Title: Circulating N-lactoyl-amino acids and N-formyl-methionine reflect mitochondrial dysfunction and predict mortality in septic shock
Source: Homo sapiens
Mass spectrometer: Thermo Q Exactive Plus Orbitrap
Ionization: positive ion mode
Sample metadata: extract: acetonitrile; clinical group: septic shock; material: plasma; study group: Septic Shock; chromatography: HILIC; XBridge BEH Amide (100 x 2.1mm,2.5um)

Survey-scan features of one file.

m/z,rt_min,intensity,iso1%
99.080,1.43,1.9e6,-
338.151,1.46,6.3e8,-
346.122,1.46,5.9e7,17
376.107,1.46,5.1e6,-
207.102,1.46,2.5e6,-
161.096,1.46,1.4e6,-
794.605,1.48,4.1e7,48
834.600,1.48,1.8e7,52
766.574,1.48,1.5e7,49
792.590,1.48,1.1e7,52
832.585,1.48,7.5e6,55
820.620,1.48,5.8e6,46
818.605,1.48,5.0e6,58
822.636,1.48,4.1e6,46
790.574,1.48,2.1e6,52
830.569,1.48,2.0e6,63
370.244,1.48,1.5e6,-
848.652,1.48,1.5e6,54
782.570,1.50,1.8e8,48
810.600,1.50,7.1e7,51
806.569,1.50,6.7e7,53
808.584,1.50,5.8e7,49
768.589,1.50,1.4e7,53
86.950,1.50,1.0e7,-
796.583,1.50,1.8e6,54
128.045,1.50,1.8e6,-
804.553,1.50,1.4e6,57
784.583,1.52,7.9e7,42
780.554,1.52,7.7e6,45
87.062,1.52,4.6e6,-
263.150,1.52,4.4e6,18
87.174,1.52,3.2e6,-
742.574,1.52,2.4e6,44
86.949,1.52,1.6e6,-
87.286,1.52,1.4e6,-
172.072,1.54,1.1e8,6
786.600,1.54,5.4e7,48
756.553,1.54,1.3e7,46
758.570,1.56,2.1e8,46
296.070,1.56,2.0e8,13
760.584,1.56,1.2e8,40
732.553,1.56,1.2e7,42
294.160,1.56,2.7e6,21
744.589,1.56,2.5e6,50
772.584,1.56,2.3e6,46
730.538,1.56,2.0e6,43
744.553,1.56,1.5e6,37
84.284,1.58,1.2e7,-
84.508,1.58,5.5e6,-
258.091,1.58,5.1e6,11
746.605,1.58,2.6e6,49
84.619,1.58,2.3e6,-
300.101,1.60,2.2e7,12
114.091,1.60,2.2e6,-
312.171,1.60,2.0e6,-
324.135,1.60,1.5e6,-
291.145,1.62,1.2e8,15
188.067,1.62,1.1e8,6
321.133,1.62,3.2e7,19
426.357,1.62,1.7e7,-
703.574,1.62,1.4e7,40
403.361,1.62,1.4e7,-
701.559,1.62,1.1e7,39
207.149,1.62,1.1e7,11
338.160,1.62,9.6e6,17
303.122,1.62,9.1e6,18
400.342,1.62,6.8e6,32
422.100,1.62,6.6e6,-
398.326,1.62,4.8e6,24
214.090,1.62,4.3e6,10
811.666,1.62,3.4e6,51
729.590,1.62,2.9e6,46
675.543,1.62,2.0e6,47
207.065,1.62,1.8e6,-
472.217,1.62,1.6e6,33
396.311,1.62,1.4e6,-
381.367,1.64,1.8e7,22
394.295,1.64,2.3e6,25
372.311,1.64,1.6e6,22
370.295,1.66,1.0e7,24
268.109,1.66,5.8e6,12
480.345,1.66,2.7e6,30
570.356,1.66,2.2e6,35
285.136,1.66,2.1e6,11
550.386,1.66,1.5e6,24
568.339,1.67,8.4e6,29
522.356,1.69,1.9e8,27
544.339,1.69,6.5e7,29
524.371,1.69,5.6e7,29
546.356,1.69,9.5e6,30
368.279,1.69,7.1e6,28
184.073,1.69,2.7e6,-
535.197,1.71,1.8e8,27
520.340,1.71,1.3e8,28
518.171,1.71,8.0e7,26
160.042,1.71,4.5e6,10
508.376,1.71,3.4e6,26
344.279,1.71,3.4e6,21
510.355,1.71,2.6e6,34
808.308,1.71,1.8e6,42
